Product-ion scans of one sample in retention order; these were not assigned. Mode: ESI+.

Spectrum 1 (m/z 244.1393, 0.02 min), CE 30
{"peakList": {"92.1045": 8, "101.0088": 25, "101.9503": 6, "108.9667": 3, "119.0192": 100, "124.0243": 7, "137.0294": 31, "142.0348": 66, "143.0555": 4, "158.8801": 4, "160.0450": 22, "160.9865": 7, "161.0451": 4, "161.0659": 100, "169.8475": 4, "179.0765": 46, "184.0811": 8}}

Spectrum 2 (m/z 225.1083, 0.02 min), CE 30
{"peakList": {"101.0088": 29, "101.9502": 2, "119.0191": 68, "124.0245": 16, "137.0294": 17, "142.0349": 100, "143.0556": 3, "160.0455": 23, "160.9875": 2, "161.0288": 2, "161.0658": 41, "165.0508": 4, "179.0407": 3, "179.0763": 18, "184.0813": 2}}

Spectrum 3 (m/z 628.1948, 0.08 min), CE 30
{"peakList": {"97.9070": 79, "321.7124": 97, "362.3878": 100, "437.3361": 96}}

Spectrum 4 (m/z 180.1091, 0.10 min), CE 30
{"peakList": {"53.1512": 7, "58.3478": 7, "59.0613": 100, "59.3772": 8, "66.4403": 7, "68.7096": 8, "80.6087": 9, "86.1467": 8, "156.7081": 8}}

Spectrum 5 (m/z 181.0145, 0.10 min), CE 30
{"peakList": {"56.9654": 2, "92.1032": 4, "98.9758": 100, "116.9732": 14, "116.9861": 61, "117.0230": 3, "117.0392": 3, "123.0812": 4, "134.9965": 30, "139.9880": 5, "140.0018": 4, "140.9901": 6, "153.0068": 4, "158.0123": 7}}

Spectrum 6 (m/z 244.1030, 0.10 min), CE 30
{"peakList": {"101.0089": 23, "101.9502": 7, "119.0191": 100, "124.0247": 6, "137.0294": 27, "142.0349": 71, "143.0551": 6, "144.1522": 3, "160.0456": 18, "160.9868": 4, "161.0295": 4, "161.0455": 3, "161.0658": 98, "165.0516": 3, "179.0400": 7, "179.0761": 49, "179.9771": 3, "184.0820": 5}}

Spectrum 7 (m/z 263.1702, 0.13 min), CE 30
{"peakList": {"101.0089": 21, "116.0708": 21, "119.0191": 75, "137.0298": 27, "161.0658": 100, "179.0769": 39}}

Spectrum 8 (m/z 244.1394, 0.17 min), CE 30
{"peakList": {"60.0875": 3, "93.0106": 3, "101.0086": 26, "101.9503": 5, "119.0191": 100, "124.0248": 9, "137.0294": 26, "138.0831": 4, "142.0349": 64, "160.0458": 18, "161.0291": 6, "161.0656": 87, "179.0399": 6, "179.0763": 52, "184.0819": 4, "202.1239": 4}}

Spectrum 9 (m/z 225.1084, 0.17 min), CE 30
{"peakList": {"57.8979": 1, "74.0497": 1, "92.1034": 4, "101.0087": 18, "101.9503": 4, "119.0191": 69, "124.0245": 12, "137.0294": 22, "142.0350": 100, "142.9989": 2, "143.0552": 2, "160.0454": 22, "161.0295": 2, "161.0659": 35, "165.0508": 4, "179.0760": 17, "184.0818": 2}}

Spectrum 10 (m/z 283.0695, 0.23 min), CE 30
{"peakList": {"152.9594": 1, "164.9301": 1, "283.0696": 100}}

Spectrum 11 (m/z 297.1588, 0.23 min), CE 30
{"peakList": {"59.0613": 100, "180.9040": 1, "239.1058": 29}}

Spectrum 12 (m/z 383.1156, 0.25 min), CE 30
{"peakList": {"203.0524": 100, "207.0142": 3}}

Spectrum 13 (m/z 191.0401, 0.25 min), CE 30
{"peakList": {"62.9826": 3, "149.0237": 1, "150.0136": 1, "173.0297": 16, "191.0401": 100}}

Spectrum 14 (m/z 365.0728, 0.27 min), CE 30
{"peakList": {"80.9485": 4, "82.9455": 8, "104.9927": 9, "186.9115": 2, "186.9950": 1, "191.0401": 9, "244.8703": 1, "246.8665": 2, "283.0695": 100, "288.8584": 2}}

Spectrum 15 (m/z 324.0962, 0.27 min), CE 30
{"peakList": {"160.0345": 1, "283.0695": 100}}

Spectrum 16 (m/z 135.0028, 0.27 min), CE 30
{"peakList": {"51.0295": 4, "57.9209": 4, "62.9826": 100, "69.9234": 4, "93.0373": 8, "104.9929": 23, "116.9924": 8, "135.0028": 42}}

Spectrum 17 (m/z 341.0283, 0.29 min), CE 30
{"peakList": {"80.9485": 2, "82.9455": 2, "104.9925": 1, "164.9301": 4, "244.8699": 1, "283.0694": 100}}

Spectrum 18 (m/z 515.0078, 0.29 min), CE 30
{"peakList": {"104.9927": 85, "112.8960": 6, "114.8932": 1, "186.9126": 2, "186.9952": 100, "268.9156": 4, "268.9981": 41, "283.0695": 8, "299.0433": 2}}

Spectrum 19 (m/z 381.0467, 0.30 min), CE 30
{"peakList": {"96.9222": 3, "98.9195": 4, "120.9664": 1, "164.9305": 2, "283.0696": 5, "284.0739": 1, "299.0436": 100}}

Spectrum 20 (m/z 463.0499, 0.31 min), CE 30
{"peakList": {"96.9222": 5, "98.9194": 8, "104.9927": 2, "120.9663": 2, "135.0027": 4, "164.9299": 2, "260.8451": 2, "262.8410": 2, "262.9242": 1, "283.0704": 11, "299.0435": 100, "323.0597": 1}}

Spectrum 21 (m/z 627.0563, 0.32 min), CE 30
{"peakList": {"96.9221": 6, "98.9195": 6, "104.9928": 2, "112.8960": 3, "114.8929": 1, "120.9665": 3, "135.0029": 2, "186.9953": 2, "238.8807": 2, "260.8409": 1, "260.9277": 5, "262.9253": 2, "283.0694": 23, "285.0665": 3, "299.0437": 100, "471.8977": 2}}

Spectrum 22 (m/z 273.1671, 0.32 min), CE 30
{"peakList": {"96.9222": 3, "112.1281": 1, "114.8933": 3, "191.0402": 25, "191.0770": 6, "248.0939": 1, "273.1669": 100}}

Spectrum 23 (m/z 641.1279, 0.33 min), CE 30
{"peakList": {"92.1041": 9, "96.9226": 14, "98.9196": 10, "104.9927": 14, "112.8962": 36, "114.8934": 27, "144.9274": 8, "156.9592": 7, "186.9958": 9, "209.9229": 9, "226.9875": 9, "244.9561": 8, "283.0687": 46, "284.0745": 9, "299.0437": 100, "305.2283": 7, "312.8889": 8, "353.2171": 8}}

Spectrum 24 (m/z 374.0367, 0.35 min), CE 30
{"peakList": {"80.0937": 4, "134.0191": 6, "220.7924": 5, "374.0370": 100}}

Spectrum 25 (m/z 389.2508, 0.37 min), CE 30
{"peakList": {"54.0806": 3, "82.9456": 4, "92.1045": 4, "104.9926": 14, "186.9958": 6, "191.0388": 5, "246.7807": 3, "328.8534": 5, "389.2503": 100}}

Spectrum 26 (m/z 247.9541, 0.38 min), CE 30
{"peakList": {"55.0662": 12, "77.1117": 15, "82.9454": 100, "104.9926": 96, "105.9960": 34, "121.8524": 18, "221.9550": 21}}

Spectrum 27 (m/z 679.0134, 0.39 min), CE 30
{"peakList": {"86.0092": 4, "92.1025": 8, "104.9927": 40, "126.8994": 5, "186.9952": 84, "268.9151": 13, "268.9981": 100, "350.9185": 7, "372.6996": 4, "449.5228": 4, "615.0673": 5, "630.2842": 4}}

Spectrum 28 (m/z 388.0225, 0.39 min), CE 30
{"peakList": {"61.9858": 26, "84.9764": 31, "132.9873": 74, "162.1592": 32, "174.0134": 39, "176.9728": 32, "192.9227": 31, "195.9958": 35, "214.0060": 99, "265.9993": 62, "273.1059": 36, "284.0114": 100}}

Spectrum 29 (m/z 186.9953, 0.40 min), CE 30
{"peakList": {"104.9927": 100}}

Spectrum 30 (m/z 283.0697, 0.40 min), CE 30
{"peakList": {"120.9662": 1, "164.9303": 2, "239.0412": 1, "251.1803": 2, "283.0695": 100}}

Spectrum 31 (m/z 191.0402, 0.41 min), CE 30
{"peakList": {"92.0998": 3, "92.1052": 3, "92.9398": 2, "149.0234": 17, "173.0293": 14, "191.0401": 100}}

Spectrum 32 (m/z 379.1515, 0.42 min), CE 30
{"peakList": {"74.9634": 47, "83.0250": 47, "92.1005": 94, "92.1055": 100, "141.8451": 53, "283.0679": 69, "310.7185": 54, "320.1584": 61, "347.3553": 49}}

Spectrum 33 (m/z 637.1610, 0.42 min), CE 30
{"peakList": {"70.9599": 22, "79.0189": 18, "92.1009": 42, "92.1057": 27, "191.8036": 19, "417.2327": 23, "474.1685": 26, "522.9105": 23, "637.1561": 100}}

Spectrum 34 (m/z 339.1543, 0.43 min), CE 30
{"peakList": {"62.9826": 100, "79.9383": 2, "143.8391": 3, "164.9290": 3, "219.8205": 3, "266.1255": 4, "282.0845": 3, "283.0907": 3, "311.2798": 3, "339.1540": 75}}

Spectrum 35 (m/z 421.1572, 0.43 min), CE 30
{"peakList": {"56.0025": 6, "62.9826": 73, "70.9294": 7, "77.0695": 7, "92.1020": 14, "297.9630": 8, "339.1540": 100}}

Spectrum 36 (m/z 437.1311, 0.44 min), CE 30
{"peakList": {"78.9565": 16, "101.1141": 12, "104.9927": 26, "114.8413": 13, "140.0392": 13, "142.9476": 21, "152.8094": 14, "161.8118": 11, "189.0863": 100, "282.6883": 15, "355.1256": 34}}

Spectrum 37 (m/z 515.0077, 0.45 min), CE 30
{"peakList": {"92.1043": 2, "96.9286": 1, "104.9927": 76, "128.9528": 2, "186.9953": 100, "244.3094": 2, "268.9154": 3, "268.9984": 39, "508.2653": 2}}

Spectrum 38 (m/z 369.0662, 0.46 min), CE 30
{"peakList": {"51.0279": 12, "76.8714": 14, "80.0556": 14, "92.1030": 36, "104.9925": 40, "120.9666": 100, "143.9128": 15, "189.0873": 19, "205.0605": 61}}

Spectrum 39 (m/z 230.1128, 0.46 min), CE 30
{"peakList": {"52.9528": 3, "60.0384": 2, "92.1034": 5, "119.9673": 3, "136.9175": 3, "156.9851": 3, "180.0992": 3, "189.0860": 100}}

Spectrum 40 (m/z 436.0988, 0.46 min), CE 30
{"peakList": {"72.9956": 16, "92.1024": 29, "104.9927": 59, "135.0803": 25, "189.0856": 26, "190.0903": 34, "190.1446": 24, "209.1173": 100, "215.8754": 22, "399.2914": 21}}

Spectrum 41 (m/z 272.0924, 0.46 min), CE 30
{"peakList": {"60.0783": 17, "62.0469": 17, "86.9228": 21, "92.1001": 20, "104.9926": 86, "119.1112": 18, "133.9793": 21, "181.9855": 74, "189.0867": 35, "190.0900": 100, "219.1735": 19}}

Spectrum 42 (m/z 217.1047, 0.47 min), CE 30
{"peakList": {"53.9338": 2, "152.9386": 3, "155.0694": 3, "171.7965": 3, "217.1046": 100}}

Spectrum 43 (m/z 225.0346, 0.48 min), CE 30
{"peakList": {"82.9453": 4, "84.0000": 4, "92.1037": 4, "101.0089": 16, "104.9926": 37, "116.9924": 6, "119.0192": 51, "124.0244": 8, "127.0395": 5, "137.0294": 16, "142.0349": 100, "142.9482": 8, "160.0454": 27, "161.0653": 38, "164.9298": 35, "179.0769": 25}}

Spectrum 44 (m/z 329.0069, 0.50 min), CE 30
{"peakList": {"78.9562": 5, "80.9484": 5, "92.1028": 8, "98.9848": 5, "104.9927": 100, "146.1144": 5, "186.9117": 28, "186.9953": 10, "204.9223": 13, "247.0034": 10, "264.9293": 8, "295.9906": 4}}

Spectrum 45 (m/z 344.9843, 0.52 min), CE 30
{"peakList": {"92.1004": 7, "92.1051": 7, "96.9223": 5, "104.9927": 100, "120.9667": 8, "128.0646": 5, "202.8862": 11, "220.8975": 10, "230.9348": 6, "262.9803": 23, "309.8258": 6, "314.7283": 6}}

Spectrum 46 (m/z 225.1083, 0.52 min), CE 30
{"peakList": {"57.0707": 3, "92.1003": 4, "92.1054": 6, "101.0085": 17, "102.0067": 3, "104.9925": 14, "116.9929": 4, "119.0191": 66, "124.0243": 6, "137.0293": 15, "142.0349": 100, "160.0455": 24, "161.0658": 45, "164.9297": 18, "165.0510": 6, "179.0760": 22, "184.0816": 4}}

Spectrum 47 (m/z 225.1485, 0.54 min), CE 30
{"peakList": {"57.0707": 1, "92.1038": 1, "101.0086": 4, "104.9926": 3, "117.0008": 1, "119.0191": 11, "124.0242": 2, "137.0296": 4, "142.0349": 18, "142.9481": 1, "160.0455": 6, "161.0658": 8, "164.9298": 3, "165.0516": 1, "175.1881": 1, "179.0417": 1, "179.0762": 4, "225.1482": 100}}

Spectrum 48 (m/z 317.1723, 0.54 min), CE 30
{"peakList": {"92.1033": 100, "116.1127": 57, "154.8092": 54, "226.7489": 54, "317.1696": 88}}

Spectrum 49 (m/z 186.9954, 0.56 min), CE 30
{"peakList": {"104.9927": 100}}

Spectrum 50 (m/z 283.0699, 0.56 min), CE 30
{"peakList": {"58.0001": 1, "59.0611": 5, "92.1051": 2, "104.9926": 2, "125.1633": 2, "164.9302": 2, "249.9614": 2, "283.0694": 100}}

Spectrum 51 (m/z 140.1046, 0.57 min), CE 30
{"peakList": {"56.9655": 5, "57.9356": 5, "68.9131": 5, "74.0971": 100, "92.1029": 10, "96.0789": 6, "98.0581": 8, "98.9759": 55, "98.9845": 31, "111.0656": 22, "112.0754": 19, "114.0890": 17, "116.9720": 29, "116.9857": 34, "134.9964": 19, "140.1050": 34}}

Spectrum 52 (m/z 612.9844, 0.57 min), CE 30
{"peakList": {"92.1013": 100, "120.9666": 73, "133.0287": 40, "186.9954": 46, "202.9685": 65, "270.0807": 50, "510.9513": 50}}

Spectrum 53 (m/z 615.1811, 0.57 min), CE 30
{"peakList": {"184.9569": 51, "184.9725": 48, "205.1300": 44, "615.1812": 100}}

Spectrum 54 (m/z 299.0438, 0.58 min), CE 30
{"peakList": {"60.0048": 6, "92.1031": 9, "135.0030": 15, "137.8993": 6, "170.0792": 9, "196.0941": 33, "240.1160": 8, "299.0426": 100}}

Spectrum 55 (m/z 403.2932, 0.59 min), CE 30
{"peakList": {"81.0594": 11, "92.1048": 16, "283.0696": 20, "284.2993": 10, "403.2927": 100}}

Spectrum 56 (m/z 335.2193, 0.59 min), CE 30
{"peakList": {"59.3283": 44, "73.1670": 49, "79.6005": 43, "84.3840": 41, "93.8963": 45, "257.4492": 49, "335.2198": 100}}

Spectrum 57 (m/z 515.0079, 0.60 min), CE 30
{"peakList": {"104.9927": 99, "172.1049": 3, "186.9952": 100, "192.8133": 4, "198.7827": 4, "241.2150": 4, "268.9144": 4, "268.9978": 49, "434.6732": 4}}

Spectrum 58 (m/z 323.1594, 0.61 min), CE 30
{"peakList": {"53.9054": 1, "57.9249": 1, "92.1010": 1, "98.9846": 2, "104.9926": 3, "109.0286": 4, "127.0390": 5, "171.1057": 1, "207.0052": 4, "280.9076": 1, "323.1590": 100}}

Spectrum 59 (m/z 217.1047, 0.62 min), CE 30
{"peakList": {"92.1052": 6, "152.9385": 13, "165.9403": 5, "217.1044": 100}}

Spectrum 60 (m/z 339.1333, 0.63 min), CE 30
{"peakList": {"92.1019": 3, "101.9056": 2, "114.0633": 2, "165.2081": 2, "339.1331": 100}}

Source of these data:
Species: Homo sapiens
Mass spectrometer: Thermo Q Exactive Orbitrap
This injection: extract: MeOH:MeCN:H2O (5:3:2); method: lipidomics, positive mode; material: cultured CD34+-derived reticulocytes
Project: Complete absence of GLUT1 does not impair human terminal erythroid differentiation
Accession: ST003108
